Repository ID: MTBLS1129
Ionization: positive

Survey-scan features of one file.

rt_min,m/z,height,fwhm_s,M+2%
5.66,236.999,4.5e3,5,-
5.67,518.323,2.9e4,3,5
5.67,278.641,8.2e3,3,-
5.67,350.255,5.6e3,6,-
5.68,266.641,2.2e4,4,-
5.68,516.305,1.2e4,2,-
5.68,542.323,7.8e3,3,-
5.68,134.117,5.3e3,126,-
5.68,578.275,5.1e3,2,-
5.69,308.615,3.9e3,3,-
5.72,322.270,9.2e3,3,-
5.72,315.230,5.8e3,3,-
5.72,300.291,2.4e4,2,-
5.72,264.268,4.4e3,3,-
5.72,218.151,4.4e3,22,-
5.73,237.002,4.6e3,8,-
5.73,603.534,4.3e3,38,-
5.74,149.060,1.3e4,3,-
5.74,126.991,4.9e3,34,-
5.75,118.065,1.7e4,102,-
5.75,231.910,5.7e3,3,-
5.76,416.337,1.3e4,3,-
5.76,358.168,6.2e3,3,-
5.76,512.335,5.4e3,3,-
5.76,790.555,3.9e3,66,-
5.76,363.146,3.9e3,3,-
5.77,410.267,1.6e4,3,-
5.77,245.615,1.3e4,3,-
5.77,447.182,1.4e4,3,-
5.77,490.226,1.0e4,3,-
5.78,474.257,1.0e4,3,-
5.78,434.266,7.6e3,3,-
5.78,311.259,7.5e3,3,-
5.79,242.285,1.0e4,3,-
5.79,374.318,9.9e3,3,-
5.80,258.653,2.3e4,4,-
5.80,275.644,1.8e4,4,-
5.80,476.315,1.4e4,3,-
5.80,494.727,3.0e4,2,-
5.80,308.617,2.8e4,3,-
5.80,513.298,2.4e4,2,-
5.80,595.265,1.9e4,3,-
5.80,532.277,1.3e4,2,-
5.80,300.627,1.1e4,4,-
5.80,457.231,1.0e4,3,-
5.80,494.841,1.0e4,2,-
5.80,317.111,8.5e3,3,-
5.80,601.280,7.8e3,3,-
5.80,562.299,7.5e3,4,-
5.80,524.280,5.4e3,4,-
5.80,268.636,4.8e3,2,-
5.80,516.539,4.3e3,2,-
5.81,267.648,1.2e4,4,-
5.82,279.092,9.5e3,10,-
5.82,260.638,6.4e3,2,-
5.83,482.323,2.6e4,3,-
5.83,502.292,2.5e4,4,-
5.83,304.301,1.3e4,3,-
5.83,258.281,9.6e3,3,-
5.83,497.199,3.9e3,8,-
5.84,277.236,1.2e4,2,-
5.84,322.295,8.8e3,3,-
5.85,231.907,5.0e3,3,-
5.85,256.299,5.3e3,4,-
5.86,321.264,2.4e4,3,-
5.86,361.273,7.5e3,8,-
5.86,366.322,4.7e3,3,-
5.86,387.272,4.2e3,3,-
5.86,511.158,1.5e4,3,-
5.86,527.132,8.1e3,3,-
5.87,284.295,1.5e4,3,-
5.88,355.210,5.2e3,3,-
5.88,703.572,5.0e3,26,-
5.88,478.294,1.9e4,3,8
5.88,337.273,1.0e4,3,-
5.88,237.002,4.6e3,3,-
5.88,473.200,4.0e3,4,-
5.89,415.352,1.3e4,3,-
5.90,568.339,1.2e4,3,-
5.90,303.647,4.4e3,3,-
5.90,236.999,4.2e3,15,-
5.91,542.321,3.1e4,2,-
5.91,604.293,1.2e4,3,-
5.91,520.575,8.2e3,2,-
5.91,271.660,7.4e3,3,-
5.91,240.099,6.6e3,3,-
5.91,319.194,5.3e3,3,-
5.91,621.281,4.5e3,3,-
5.91,321.623,8.6e3,3,-
5.92,231.910,5.1e3,6,-
5.92,292.153,4.2e3,2,-
5.93,291.196,4.0e3,3,-
5.93,440.276,1.0e4,3,-
5.93,442.353,1.0e4,4,-
5.93,272.933,6.9e3,3,-
5.96,504.308,3.3e4,3,4
5.96,482.551,1.5e4,2,-
5.96,566.277,1.5e4,2,-
5.96,269.647,1.1e4,3,-
5.96,302.616,8.9e3,3,-
